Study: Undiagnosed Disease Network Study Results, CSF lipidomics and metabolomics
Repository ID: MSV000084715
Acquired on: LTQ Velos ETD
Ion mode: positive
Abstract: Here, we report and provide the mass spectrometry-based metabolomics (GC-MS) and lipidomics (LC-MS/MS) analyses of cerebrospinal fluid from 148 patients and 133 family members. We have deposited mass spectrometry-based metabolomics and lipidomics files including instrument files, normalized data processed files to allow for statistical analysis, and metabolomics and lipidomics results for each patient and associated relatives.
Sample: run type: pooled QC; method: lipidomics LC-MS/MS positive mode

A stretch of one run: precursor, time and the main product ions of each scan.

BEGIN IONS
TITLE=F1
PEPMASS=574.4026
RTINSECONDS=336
471.1068 100
557.2681 22
556.3981 18
539.2322 10
555.3304 4
565.1954 3
451.1044 3
565.8260 3
542.3943 2
503.0092 2
516.1950 2
511.0996 2
369.3131 2
548.7038 2
497.2993 2
450.1952 2
530.1868 2
455.2171 2
518.1479 2
515.2651 2
431.2300 1
501.2337 1
END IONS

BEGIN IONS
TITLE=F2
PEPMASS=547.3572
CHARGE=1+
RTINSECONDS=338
538.1467 100
529.2642 82
530.3128 63
487.2014 37
538.8389 28
488.2852 17
489.3292 5
475.1190 5
267.1616 4
432.2641 4
475.9889 4
503.2812 4
469.7689 4
307.2527 4
417.1339 4
473.4367 3
459.3191 3
511.1529 3
453.2731 3
336.3813 3
461.3345 3
329.3724 3
END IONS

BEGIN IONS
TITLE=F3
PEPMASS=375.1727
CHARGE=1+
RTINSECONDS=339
319.1104 100
375.1736 61
263.0477 47
END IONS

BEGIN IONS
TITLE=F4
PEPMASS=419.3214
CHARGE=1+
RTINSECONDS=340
192.0963 100
191.0902 91
209.1229 53
163.1173 46
162.1111 23
190.0840 7
373.3166 6
133.0844 4
372.3101 3
208.1167 3
134.0908 3
150.0857 3
149.0796 3
191.1120 3
190.1061 2
95.0855 2
136.1065 1
135.1000 1
173.0796 1
109.1015 1
END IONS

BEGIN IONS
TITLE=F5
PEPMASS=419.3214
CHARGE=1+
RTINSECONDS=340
209.1028 100
401.3093 28
400.3282 17
191.0637 13
192.0717 13
208.1531 11
373.2756 11
372.2894 6
163.1287 6
162.1180 2
190.1130 2
399.2959 2
END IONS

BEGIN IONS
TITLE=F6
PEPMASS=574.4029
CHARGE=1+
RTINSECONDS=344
556.3973 100
557.4339 69
520.6534 15
555.4157 14
539.2664 13
565.6781 9
471.2429 7
515.6863 6
451.3449 6
444.0176 5
503.0483 5
530.3135 5
514.5263 5
497.3980 4
416.1600 4
529.1954 4
540.4470 4
352.2636 4
542.2483 4
411.6617 4
322.7838 4
488.4025 4
END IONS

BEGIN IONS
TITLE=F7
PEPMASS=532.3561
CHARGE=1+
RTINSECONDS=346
487.2194 100
431.1827 23
515.3244 16
487.9875 2
514.5103 2
375.1956 2
END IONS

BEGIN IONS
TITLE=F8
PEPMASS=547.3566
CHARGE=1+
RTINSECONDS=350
538.2383 100
538.9054 25
530.3696 15
529.3770 12
487.2697 9
475.0547 9
488.3755 2
503.2570 2
528.6733 2
475.8650 1
371.1122 1
489.3320 1
END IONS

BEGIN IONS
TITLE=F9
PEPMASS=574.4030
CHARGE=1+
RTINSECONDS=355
557.3923 100
556.5569 62
487.2885 43
488.3793 37
539.3611 35
555.5652 27
452.4160 27
542.3753 27
515.3203 24
566.1982 22
529.4147 21
521.3456 20
538.6349 19
516.3224 15
536.0088 14
514.3629 14
451.4551 14
490.2644 13
496.8076 11
530.6041 11
395.9992 11
211.1750 10
END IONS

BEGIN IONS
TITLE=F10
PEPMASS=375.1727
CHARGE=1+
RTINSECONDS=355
319.1109 100
375.1743 64
263.0482 58
320.1145 12
264.0515 5
END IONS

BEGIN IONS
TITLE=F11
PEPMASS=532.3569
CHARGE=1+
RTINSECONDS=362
487.2252 100
515.3425 39
431.1787 25
487.8637 3
514.4489 2
497.2969 1
END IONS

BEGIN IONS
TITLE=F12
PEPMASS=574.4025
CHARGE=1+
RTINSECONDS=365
481.0787 100
557.3210 59
556.2838 55
482.0217 37
514.2248 31
539.3232 30
542.4742 27
530.4051 23
516.2017 23
497.3611 22
555.6440 15
515.1585 15
565.4309 15
472.9469 11
355.1228 11
538.3201 10
531.6319 9
489.3288 9
549.3100 9
507.3929 9
297.1159 8
442.2766 8
END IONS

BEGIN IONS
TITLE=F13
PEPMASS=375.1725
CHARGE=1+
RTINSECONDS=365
319.1104 100
375.1736 57
263.0477 44
END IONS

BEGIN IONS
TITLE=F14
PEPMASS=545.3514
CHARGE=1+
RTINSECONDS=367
527.4011 100
485.2581 49
528.4293 44
489.1905 41
509.3603 30
530.1643 25
469.2203 24
357.2552 18
413.2412 17
503.1693 16
255.1239 15
379.2209 15
385.0398 15
315.0654 13
417.4088 13
209.1964 12
323.2710 11
271.1597 11
387.2626 11
383.2397 10
433.2899 10
301.3531 10
END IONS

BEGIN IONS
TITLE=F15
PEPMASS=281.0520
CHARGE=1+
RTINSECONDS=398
281.0522 100
265.0208 3
263.2373 1
END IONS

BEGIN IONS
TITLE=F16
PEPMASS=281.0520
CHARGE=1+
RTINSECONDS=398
263.2808 100
245.2285 18
207.1628 16
235.1486 15
221.1801 11
206.2248 7
223.1462 7
264.2568 7
123.0716 6
253.2255 6
239.1493 5
193.1205 5
225.1696 4
137.1153 4
249.0688 4
246.3092 4
169.2212 4
151.1576 4
217.2011 4
149.1597 4
155.1399 3
150.1045 3
END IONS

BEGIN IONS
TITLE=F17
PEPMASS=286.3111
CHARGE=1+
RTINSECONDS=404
269.2233 100
268.1356 16
229.1994 10
213.2184 9
243.1310 6
227.2429 6
173.1435 6
185.1849 6
244.2621 5
199.1937 5
163.1606 4
215.2642 4
203.1514 4
258.2820 4
231.2291 4
259.3013 4
230.2630 4
240.2347 4
177.1477 4
245.1791 3
201.1677 3
159.1986 3
END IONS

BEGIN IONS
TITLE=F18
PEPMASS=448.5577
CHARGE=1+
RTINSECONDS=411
431.5063 100
131.0205 32
129.0457 28
209.1094 9
148.0991 9
210.0887 8
290.1437 7
141.0909 7
392.1154 6
289.1325 5
142.1144 3
402.4441 3
432.1422 3
348.6795 3
132.0340 3
192.0743 3
85.0774 2
308.1994 2
191.0706 2
130.0776 2
307.1717 1
101.0391 1
END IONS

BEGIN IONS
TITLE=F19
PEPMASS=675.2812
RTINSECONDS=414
619.2193 100
563.1564 74
675.2827 36
389.1475 13
618.2250 10
507.0933 10
562.1627 10
333.0842 6
561.1584 2
388.1531 2
200.9901 2
506.0988 1
387.1490 1
351.0957 1
END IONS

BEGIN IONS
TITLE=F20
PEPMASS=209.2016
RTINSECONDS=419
191.1017 100
149.0443 59
167.0916 42
139.0912 30
182.1830 25
151.1566 16
121.0348 13
153.1838 9
100.1077 8
152.1770 8
135.1222 8
181.2151 6
165.1764 4
125.1127 3
113.0364 3
177.2227 3
147.1437 2
137.1060 2
111.1165 2
99.0517 2
83.1147 1
174.1700 1
END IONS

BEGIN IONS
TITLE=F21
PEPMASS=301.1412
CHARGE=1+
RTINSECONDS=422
301.1457 100
283.1835 46
255.1934 10
273.2136 9
167.1160 6
259.1154 6
240.2049 6
245.1907 4
241.1658 4
193.2015 4
283.9751 3
243.0793 2
282.1801 2
123.1465 2
231.0863 2
135.1776 2
269.2393 2
203.1496 2
229.2297 2
213.1152 2
265.1159 2
217.1221 2
END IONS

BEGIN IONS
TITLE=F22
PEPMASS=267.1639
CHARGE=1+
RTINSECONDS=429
249.1718 100
169.1059 92
123.0987 54
207.1564 35
209.0717 35
225.1315 29
211.1574 28
183.1418 20
231.1121 19
221.2429 18
239.2451 15
197.2263 14
179.1681 13
203.2215 13
151.1468 9
191.2231 9
193.2036 9
177.1855 9
176.2224 7
161.0939 6
163.1831 6
223.0114 6
END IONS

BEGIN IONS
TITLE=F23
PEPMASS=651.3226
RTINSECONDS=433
595.2957 100
219.1483 38
591.4049 5
593.4305 5
184.0590 4
633.4586 4
203.2151 3
607.3516 2
590.3977 2
539.3859 1
433.2129 1
619.5590 1
634.5574 1
END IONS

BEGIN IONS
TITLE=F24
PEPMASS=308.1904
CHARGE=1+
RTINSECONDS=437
267.1613 100
290.2073 73
176.0895 50
171.1009 32
218.1399 28
129.0481 26
285.1888 16
291.1111 10
168.1268 8
102.0882 7
289.2908 6
272.2916 5
208.2265 4
144.1127 3
209.2093 3
248.2504 2
194.1718 2
280.1409 2
250.1052 2
177.0574 2
266.1505 2
273.1412 2
END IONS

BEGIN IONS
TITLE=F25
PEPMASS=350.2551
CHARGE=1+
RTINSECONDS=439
171.1217 100
218.1182 93
332.3146 7
144.1227 7
143.0768 6
333.3412 4
115.0970 3
189.1352 1
331.3879 1
320.2719 1
140.1612 1
159.1125 1
END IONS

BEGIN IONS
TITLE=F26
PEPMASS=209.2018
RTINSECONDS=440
191.1140 100
149.1191 54
182.2274 45
167.1040 35
139.0633 26
152.1687 15
163.1714 11
151.1770 11
192.1473 9
153.1881 9
181.2141 8
111.1423 4
137.1016 4
173.1891 4
177.1784 3
125.1650 3
133.1205 3
147.1736 2
115.1380 2
107.1218 2
97.1307 1
119.1438 1
END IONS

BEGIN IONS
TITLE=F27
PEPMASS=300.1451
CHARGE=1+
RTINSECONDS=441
282.2289 100
283.1671 87
254.2705 42
258.1723 9
240.2573 9
281.1744 9
212.1666 8
237.1960 8
241.0733 7
168.0559 7
244.2004 7
159.1650 7
242.2021 5
223.2064 5
191.1056 4
179.1076 4
169.9545 3
137.1448 3
255.2716 3
124.1351 3
166.1167 3
204.2604 3
END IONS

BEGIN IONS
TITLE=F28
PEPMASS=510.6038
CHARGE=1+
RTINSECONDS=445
192.0964 100
210.1294 75
163.1175 50
191.0904 40
193.1025 35
164.1237 32
162.1112 9
133.0846 6
134.0909 5
209.1232 3
150.0860 3
211.1340 3
191.1124 2
192.1229 2
192.1182 2
190.0842 2
510.6058 2
136.1064 2
149.0795 1
END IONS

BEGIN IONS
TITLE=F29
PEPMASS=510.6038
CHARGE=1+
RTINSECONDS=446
210.1378 100
491.6680 41
192.0916 37
463.6503 24
191.1077 16
193.0958 15
163.1367 13
493.3721 7
211.1234 7
209.2342 6
164.1101 4
162.1193 4
490.5865 3
150.0910 2
134.1478 2
133.1645 1
149.1778 1
190.1120 1
END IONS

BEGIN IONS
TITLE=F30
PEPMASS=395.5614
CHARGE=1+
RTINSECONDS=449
95.0864 100
96.0930 2
94.0802 2
238.9865 1
90.1266 1
264.9643 1
END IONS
